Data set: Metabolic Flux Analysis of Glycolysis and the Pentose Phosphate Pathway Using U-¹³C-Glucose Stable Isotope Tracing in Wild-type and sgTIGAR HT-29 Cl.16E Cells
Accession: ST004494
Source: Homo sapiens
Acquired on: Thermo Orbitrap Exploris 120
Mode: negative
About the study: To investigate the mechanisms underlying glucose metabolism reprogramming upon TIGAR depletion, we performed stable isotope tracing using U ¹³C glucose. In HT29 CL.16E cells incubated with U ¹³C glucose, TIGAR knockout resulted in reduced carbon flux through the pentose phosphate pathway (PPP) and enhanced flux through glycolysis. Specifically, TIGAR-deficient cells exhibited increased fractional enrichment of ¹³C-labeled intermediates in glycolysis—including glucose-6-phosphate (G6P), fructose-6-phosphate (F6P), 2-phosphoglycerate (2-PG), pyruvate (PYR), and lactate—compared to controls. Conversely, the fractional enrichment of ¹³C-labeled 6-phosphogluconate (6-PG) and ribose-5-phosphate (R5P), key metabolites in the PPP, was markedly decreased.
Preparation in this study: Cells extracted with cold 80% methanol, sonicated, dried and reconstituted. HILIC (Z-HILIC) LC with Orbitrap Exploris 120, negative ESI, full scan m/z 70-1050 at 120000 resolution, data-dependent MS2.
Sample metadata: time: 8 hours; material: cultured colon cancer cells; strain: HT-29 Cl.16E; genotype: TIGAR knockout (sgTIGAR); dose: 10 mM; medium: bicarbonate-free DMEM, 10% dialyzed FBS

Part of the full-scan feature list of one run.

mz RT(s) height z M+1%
778.5591 27 2.0e5 - -
267.1578 27 1.9e5 - -
209.1547 27 1.4e6 - -
311.2228 27 6.3e5 1 30
267.1966 27 3.3e5 - -
537.3644 27 3.1e5 - -
285.1343 27 3.1e5 - -
734.4599 27 2.7e5 - -
225.0720 27 2.2e5 - -
151.0765 27 2.0e5 - -
527.3428 27 2.0e5 - -
313.1809 27 1.8e5 - -
197.1547 27 1.2e6 1 17
241.1809 27 6.5e5 1 21
314.1035 27 2.0e5 - -
249.1496 28 5.9e5 1 20
819.5511 28 2.9e5 - -
688.4922 28 2.7e5 - -
154.9474 28 1.9e5 - -
183.1390 28 1.0e6 1 14
277.1446 28 8.7e5 - -
230.9969 28 7.8e5 - -
84.9906 28 3.1e5 - -
257.2122 28 2.9e5 - -
313.2385 28 4.9e5 - -
760.5693 28 2.8e5 - -
183.0046 28 1.1e6 - -
251.1653 28 4.6e5 - -
182.0095 28 4.5e5 - -
609.3603 28 4.1e5 1 24
283.1339 28 3.3e5 - -
241.0731 29 1.8e6 1 15
93.0094 29 1.6e6 - -
253.1234 29 6.5e5 1 19
315.2541 29 2.6e5 - -
302.9851 29 1.8e5 - -
761.5819 29 7.1e5 1 50
227.1653 29 5.5e5 1 14
608.3570 29 1.3e6 - -
162.9824 29 8.8e5 - -
759.5659 29 5.7e5 - -
733.5503 29 2.8e5 1 52
469.3646 29 2.6e5 - -
165.9790 29 2.4e5 - -
236.1054 29 1.5e6 1 17
295.1339 29 8.9e5 1 20
221.1547 29 8.8e5 1 17
135.0451 29 5.0e5 - -
582.3418 29 3.4e5 1 37
220.1468 29 1.9e5 - -
301.0059 29 1.8e5 - -
273.1272 30 8.2e5 2 31
309.1705 30 3.7e5 - -
169.1234 30 3.6e5 - -
375.1789 30 1.8e5 - -
378.1533 30 1.7e5 - -
239.1264 30 1.2e6 1 15
283.1915 30 4.9e5 - -
243.1966 30 2.7e5 - -
258.0078 30 2.6e5 - -
98.9491 30 2.1e5 - -
213.0324 30 2.1e5 - -
580.3257 30 7.8e5 1 31
226.0072 30 4.4e5 - -
281.1759 30 2.7e5 - -
243.0182 30 2.0e5 - -
338.1796 30 1.7e5 - -
213.1496 31 7.9e5 1 16
414.2133 31 5.0e5 1 29
237.1860 31 4.4e5 1 18
281.1183 31 2.8e5 - -
373.1041 31 2.5e5 - -
258.1533 31 1.8e5 - -
167.0201 31 1.0e6 - -
149.0096 31 7.5e5 - -
150.9888 31 2.4e5 - -
327.2541 31 4.4e5 - -
172.0404 31 3.3e5 - -
554.3094 31 2.0e5 - -
555.2817 31 2.0e5 - -
552.2733 32 1.5e6 - -
146.9660 32 1.4e6 - -
72.9931 32 4.1e5 - -
269.1395 32 1.6e6 1 14
285.2071 32 4.9e5 1 19
297.1132 32 3.7e5 - -
225.1109 32 2.5e5 - -
289.1657 32 1.7e5 - -
270.2075 32 3.7e5 - -
244.1376 32 3.6e5 - -
273.1343 32 2.6e5 - -
359.0885 32 2.4e5 - -
203.0020 32 2.3e5 - -
153.8686 32 2.0e5 - -
129.0558 32 1.5e6 1 8
329.2335 32 7.4e5 1 17
300.0877 32 4.0e5 - -
530.2895 32 2.6e5 - -
136.8917 32 2.3e5 - -
201.1132 32 2.0e5 - -
